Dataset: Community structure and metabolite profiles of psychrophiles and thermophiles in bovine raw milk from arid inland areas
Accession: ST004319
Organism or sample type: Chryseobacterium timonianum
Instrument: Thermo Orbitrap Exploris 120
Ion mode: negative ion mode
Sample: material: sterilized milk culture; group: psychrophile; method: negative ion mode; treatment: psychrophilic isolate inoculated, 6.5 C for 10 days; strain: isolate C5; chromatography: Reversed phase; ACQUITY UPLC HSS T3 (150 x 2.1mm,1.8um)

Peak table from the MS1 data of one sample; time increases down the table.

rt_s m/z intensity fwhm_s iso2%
235 569.2668 1.7e4 2 -
235 221.0825 4.5e4 4 -
236 242.1406 1.9e4 3 -
236 117.9290 1.4e5 6 -
236 487.1988 5.8e4 3 -
236 311.1984 3.0e4 3 -
236 207.1395 1.9e4 2 -
237 228.1611 1.2e5 2 -
237 243.1609 7.0e4 3 -
237 470.1366 1.7e4 5 -
238 313.2143 1.6e4 2 -
238 455.1505 6.1e4 3 -
239 309.1022 3.1e4 2 -
239 431.2297 1.3e5 3 -
240 357.2404 1.4e5 3 -
240 427.1409 2.6e4 3 -
240 457.1669 2.6e4 2 -
241 315.1823 8.3e4 3 -
241 487.1988 5.6e4 3 -
241 111.0204 6.6e4 24 -
242 134.8951 2.1e5 29 -
242 281.1403 1.7e4 4 -
242 117.9290 1.7e5 4 -
242 549.1061 2.5e4 3 -
243 224.0569 2.2e4 2 -
243 123.9024 7.2e4 12 -
244 227.1295 2.7e4 8 -
244 429.2620 2.2e4 3 -
244 101.0248 9.3e4 3 -
245 341.0741 2.3e4 2 -
245 467.1727 2.6e4 3 -
246 101.0248 8.7e4 3 -
246 135.0456 2.3e4 3 -
246 197.0209 2.1e4 10 -
246 213.1501 2.8e4 2 -
246 257.1401 2.7e4 2 -
246 173.1187 1.7e4 3 -
246 253.1454 1.6e4 6 -
247 273.1351 2.0e4 3 -
247 401.0888 6.7e4 2 -
247 427.1410 2.2e4 2 -
247 197.1188 1.7e4 4 -
247 195.0667 1.6e4 2 -
247 144.9162 2.4e4 87 -
248 196.0256 3.1e4 4 -
248 447.1882 5.6e4 2 -
248 271.1208 5.6e4 4 -
248 294.1387 2.1e4 2 -
249 467.1724 3.8e4 2 -
249 241.0547 3.6e4 2 -
250 117.9290 1.8e5 5 -
250 485.1832 2.0e4 7 -
250 429.1932 1.9e4 2 -
250 270.1719 1.8e4 2 -
250 143.9160 1.7e5 96 -
250 521.1528 3.5e4 2 -
250 475.1468 2.2e4 2 -
250 195.9131 2.2e4 4 -
250 414.2145 1.6e4 2 -
250 269.1403 2.2e4 3 -
250 197.9103 2.1e4 3 -
251 453.1934 1.8e4 3 -
251 180.9898 6.0e4 6 -
252 244.9861 1.5e5 7 -
252 118.9273 5.2e4 33 -
252 347.1872 2.6e4 2 -
252 383.1874 2.3e4 2 -
252 327.2187 3.0e4 4 -
253 455.1726 2.9e4 4 -
253 117.9290 2.0e5 2 -
253 129.0561 1.1e5 2 -
253 100.9340 1.1e5 28 -
253 342.1021 1.1e5 2 -
253 340.7967 2.2e4 31 -
253 114.9344 8.9e4 15 -
253 193.1004 7.7e4 2 -
253 195.1395 4.8e4 2 -
253 270.8896 2.7e4 28 -
253 197.9036 2.4e4 23 -
253 293.0262 2.1e4 2 -
253 301.1300 1.8e4 2 -
253 200.9868 1.6e4 12 -
253 313.1665 1.6e4 2 -
254 239.1295 1.4e5 2 -
254 224.0570 1.7e4 4 -
254 248.0021 6.9e4 2 -
254 249.9990 3.0e4 2 -
254 400.9995 1.8e4 13 -
254 317.1878 2.8e4 2 -
254 247.1346 2.6e4 2 -
254 455.2086 2.6e4 4 -
254 318.9056 1.6e4 3 -
255 469.1880 1.2e5 3 -
255 325.2030 2.9e4 3 -
256 116.0721 4.5e4 51 -
256 209.1553 2.8e4 2 -
256 439.1772 1.6e4 2 -
256 471.2039 1.1e5 2 -
256 221.0825 3.4e4 3 -
256 257.1765 3.1e4 3 -
256 464.9482 1.7e4 23 -
257 301.1202 1.9e4 2 -
257 339.2296 1.3e5 2 -
257 236.0968 6.3e4 2 -
258 193.0916 3.3e4 2 -
258 439.1559 1.9e4 2 -
258 230.9868 4.2e4 3 -
258 370.1451 4.1e4 2 -
258 294.9830 3.0e4 3 -
259 341.2452 2.9e4 2 -
259 284.1874 6.5e4 2 -
259 253.1452 6.5e4 3 -
259 282.0779 2.7e4 2 -
259 387.2512 2.1e4 2 -
260 411.1458 1.4e5 2 -
260 499.2351 5.0e4 2 -
260 469.1880 8.3e4 3 -
261 329.2342 1.3e5 4 -
261 459.0846 4.1e4 3 -
261 254.0457 1.6e4 3 -
261 455.2088 3.4e4 3 -
261 187.1344 2.8e4 4 -
262 111.0204 6.0e4 15 -
262 451.1775 2.0e4 4 -
262 533.2255 4.6e4 2 -
262 106.0414 1.6e4 4 -
262 271.1558 1.9e4 4 -
263 117.9290 1.4e5 1 -
263 303.1457 1.2e5 2 -
263 185.0823 8.8e4 3 -
263 403.0709 3.2e4 2 -
263 241.1451 2.2e4 7 -
263 157.0874 1.9e4 3 -
263 101.0248 1.1e5 19 -
263 385.1328 3.3e4 2 -
264 294.9830 3.1e4 4 -
264 180.0318 1.8e4 4 -
265 117.9290 1.5e5 2 -
265 318.1718 2.7e4 2 -
265 230.9867 3.1e4 4 -
265 601.3250 1.6e4 2 -
265 154.9475 2.5e4 30 -
266 326.0196 1.8e4 9 -
266 129.0560 9.6e4 3 -
266 335.0466 5.2e4 25 -
266 128.0357 5.1e4 150 -
266 385.2028 5.0e4 2 -
266 267.1163 3.3e4 2 -
266 289.0416 4.5e4 26 -
266 281.1420 1.6e4 3 -
267 417.0031 2.3e4 21 -
267 411.1460 4.1e4 2 -
267 199.1344 2.0e4 9 -
267 194.8969 1.7e4 3 -
267 583.3620 4.8e4 6 -
267 451.1774 3.7e4 2 -
267 485.1830 2.1e4 5 -
267 257.1401 1.9e4 2 -
267 101.0248 1.1e5 12 -
267 144.0459 5.9e4 6 -
267 194.9106 5.7e4 5 -
267 461.0983 4.1e4 28 -
267 345.0843 2.9e4 2 -
267 405.9816 2.4e4 11 -
267 211.0468 1.9e4 7 -
268 337.0398 2.6e4 2 -
268 344.2190 2.4e4 2 -
268 225.1502 2.2e4 2 -
268 223.0290 3.4e4 4 -
268 295.1560 1.9e4 2 -
268 256.1924 1.9e4 2 -
268 288.0446 6.9e4 26 -
268 387.9710 5.0e4 25 -
268 343.2134 4.0e4 3 -
268 357.1351 3.1e4 2 -
268 221.0824 2.1e4 2 -
269 117.9290 1.8e5 4 -
269 351.0412 2.0e4 16 -
269 252.0740 2.7e4 2 -
269 386.9705 1.9e5 27 -
269 169.0179 9.0e4 2 35
269 215.0234 6.2e4 2 -
269 213.0563 5.2e4 4 -
269 113.0248 2.8e4 64 -
269 304.0657 2.5e4 2 -
269 355.0202 2.5e4 20 -
269 217.0204 1.8e4 2 -
269 384.9754 1.6e4 7 -
270 323.0220 2.3e5 25 45
270 100.9340 1.1e5 9 -
270 350.0407 1.0e5 28 -
270 219.9845 1.9e4 3 -
270 129.0561 9.5e4 3 -
270 404.9811 5.8e4 27 -
270 236.9798 5.1e4 7 -
270 388.9676 3.4e4 26 -
270 973.5040 2.6e4 3 -
270 117.9290 1.9e5 2 -
270 238.0728 1.6e4 3 -
270 455.2088 7.6e4 3 -
270 539.1491 1.9e4 2 -
271 344.9796 4.5e4 2 -
271 319.2036 3.6e4 2 -
271 387.2512 2.9e4 2 -
271 280.9838 2.3e4 3 -
271 382.1989 1.8e4 2 -
271 114.9344 8.9e4 6 -
271 459.1822 1.8e4 2 -
271 117.9290 2.0e5 2 -
271 523.0974 6.7e4 2 -
271 371.1874 1.8e4 2 -
272 138.0200 1.6e5 2 -
272 441.1931 6.3e4 3 -
272 459.2035 2.5e4 3 -
272 324.1250 1.9e4 2 -
272 397.2030 1.9e4 2 -
272 431.2090 2.1e4 2 -
273 138.0200 2.4e5 2 -
273 129.0561 9.2e4 3 -
273 309.1716 5.8e4 2 -
273 351.0187 4.0e4 2 -
273 285.1350 3.0e4 3 -
273 271.1924 2.8e4 4 -
273 327.2187 2.3e4 9 -
273 241.1452 2.9e4 5 -
273 182.9891 2.5e4 10 -
274 619.2627 7.0e4 2 -
274 129.0560 8.9e4 1 -
274 439.2139 2.8e4 2 -
274 415.2139 1.8e4 3 -
275 111.0203 6.6e4 105 -
275 179.0354 3.4e4 3 -
275 355.0377 1.6e4 2 -
275 151.0405 6.8e4 3 -
275 411.1823 2.4e4 3 -
275 303.0044 2.2e4 66 -
275 201.1502 2.1e4 3 -
275 379.0771 1.7e4 2 -
276 269.0861 3.2e4 2 -
276 437.1980 6.3e4 2 -
276 329.2343 5.0e4 8 -
276 250.9930 3.6e4 2 -
276 471.2038 3.4e4 4 -
276 325.1695 1.7e4 6 -
277 246.9059 3.3e4 2 -
277 229.1452 2.1e4 3 -
277 117.9290 2.4e5 4 -
277 223.0290 5.3e4 3 -
277 244.9089 4.0e4 2 -
277 348.2399 3.0e4 2 -
277 241.0399 1.8e4 2 -
277 309.1716 1.1e5 2 -
277 194.8970 2.5e4 8 -
277 348.9719 1.9e4 17 -
278 331.1927 1.8e4 2 -
278 312.0960 1.8e4 9 -
278 383.0093 1.6e4 27 -
278 593.1322 3.7e4 3 -
278 257.0775 3.3e4 18 -
279 100.9340 1.8e5 9 -
279 340.7968 1.9e4 14 -
279 117.9290 2.4e5 2 -
279 196.9847 5.5e4 4 -
279 248.0806 2.3e4 6 -
279 209.1188 2.3e4 3 -
279 421.1880 1.8e4 3 -
279 459.2038 9.2e4 2 -
279 261.1171 2.4e4 2 -
279 445.1880 1.9e4 3 -
280 437.1617 3.5e4 3 -
280 374.2559 2.0e4 4 -
280 441.1930 1.9e5 2 -
280 333.2193 6.7e4 4 -
280 587.1103 6.9e4 2 -
280 396.2151 4.0e4 3 -
280 369.1958 3.2e4 4 -
280 415.2136 2.1e4 3 -
281 439.2142 7.0e4 3 -
281 320.0429 2.7e4 2 -
281 545.0652 2.1e4 16 -
281 196.0409 2.0e4 2 -
281 311.0758 1.8e4 2 -
281 150.0023 1.7e4 4 -
281 471.2036 4.5e4 6 -
281 443.2091 3.0e4 4 -
281 425.1620 1.7e4 2 -
282 100.9340 2.2e5 3 -
282 527.2674 1.6e4 2 -
282 427.1772 1.6e4 7 -
282 314.1440 4.7e4 2 -
282 394.9767 3.9e4 2 -
282 314.8966 1.6e4 11 -
282 411.1466 2.1e4 3 -
283 269.1319 6.5e4 3 -
283 129.0561 1.2e5 13 -
283 423.1343 7.5e4 2 -
283 282.0503 6.0e4 2 -
283 467.2297 5.3e4 2 -
283 194.9155 3.7e4 31 -
283 467.1423 3.0e4 2 -
283 351.1352 2.4e4 2 -
283 433.0943 2.1e4 2 -
283 430.1984 1.7e4 1 -
283 369.0573 1.7e4 1 -
283 471.1681 1.6e4 14 -
283 270.2082 1.0e5 2 -
283 101.0248 1.0e5 59 -
283 311.2236 9.8e4 2 -
283 220.1466 8.9e4 3 -
283 209.0675 8.9e4 29 -
283 361.1638 7.9e4 2 -
283 587.3606 7.6e4 2 -
283 411.1127 5.0e4 3 -
283 387.9791 4.7e4 15 -
283 391.1076 4.1e4 3 -
283 407.1573 4.1e4 2 -
283 300.9665 3.9e4 43 -
283 383.1877 3.7e4 2 -
283 246.8871 3.6e4 52 -
283 197.9035 3.1e4 16 -
283 367.2034 2.9e4 2 -
283 452.1806 2.1e4 10 -
283 441.1073 2.0e4 2 -
283 164.0721 2.0e4 3 -
283 287.2237 1.9e4 3 -
283 452.2091 1.6e4 3 -
283 226.0657 1.6e4 1 -
283 257.0699 1.1e5 28 -
283 409.1302 5.0e4 2 -
283 176.8953 3.7e4 27 -
283 310.1053 3.4e4 2 -
283 503.2303 2.9e4 2 -
283 353.0142 1.9e4 2 -
283 377.2201 1.6e4 1 -
284 467.1722 1.8e5 2 -
284 430.9777 1.3e5 20 15
284 309.9926 1.2e5 22 -
284 123.9024 8.4e4 31 -
284 118.9272 8.1e4 10 -
284 315.0218 3.6e4 73 -
284 354.9580 2.2e4 3 -
284 353.0002 2.2e4 15 -
284 175.0503 2.1e4 7 -
284 365.1645 2.0e4 1 -
284 429.1934 1.7e4 7 -
284 501.1816 1.6e4 5 -
284 453.1930 2.3e5 3 -
284 327.1643 5.2e4 6 -
284 310.9897 4.6e4 18 -
284 194.9180 3.0e4 45 -
284 491.1230 1.9e4 2 -
284 226.9665 1.9e4 5 -
284 330.9994 4.1e4 159 -
284 230.9095 1.6e4 21 -
285 369.2406 4.3e4 2 -
285 705.2998 8.2e4 2 -
285 487.1988 4.0e4 5 -
285 372.1673 2.5e4 3 -
285 459.2400 1.6e4 2 -
285 439.1773 1.2e5 3 -
285 409.0969 8.6e4 2 -
285 209.1552 2.0e4 2 -
285 229.1815 1.7e4 3 -
285 306.9988 2.7e4 22 -
285 251.1658 1.9e4 4 -
285 155.0103 1.7e4 18 -
286 485.1830 4.1e4 3 -
286 327.2185 2.4e4 5 -
286 443.1724 1.7e4 3 -
286 387.1822 1.6e4 2 -
286 439.2143 8.7e4 2 -
286 451.1773 4.4e4 11 -
286 295.1559 3.1e4 2 -
286 253.0937 2.5e4 5 -
286 299.0993 2.5e4 5 -
286 415.2346 2.3e4 2 -
286 469.1880 1.3e5 2 -
286 267.0736 3.6e4 2 -
286 193.9114 1.6e4 15 -
287 206.1555 2.2e4 3 -
287 238.0727 3.5e4 2 -
287 323.2237 1.9e4 2 -
287 277.1452 1.7e5 2 -
287 283.1017 3.2e4 2 -
287 245.0444 2.7e4 15 -
287 221.0320 2.2e4 3 -
287 543.0157 2.0e4 2 -
287 325.1486 1.9e4 8 -
287 587.1104 1.6e4 4 -
288 443.0896 4.5e4 2 -
288 377.0706 1.9e4 2 -
288 459.2728 1.7e4 3 -
288 337.2394 1.6e4 3 -
288 399.1822 9.5e4 3 -
288 239.0680 1.2e5 3 -
288 651.1232 7.1e4 3 -
289 429.9814 3.2e4 21 -
289 283.1112 2.5e4 2 -
289 286.9768 2.0e4 2 -
289 426.9692 1.8e4 2 -
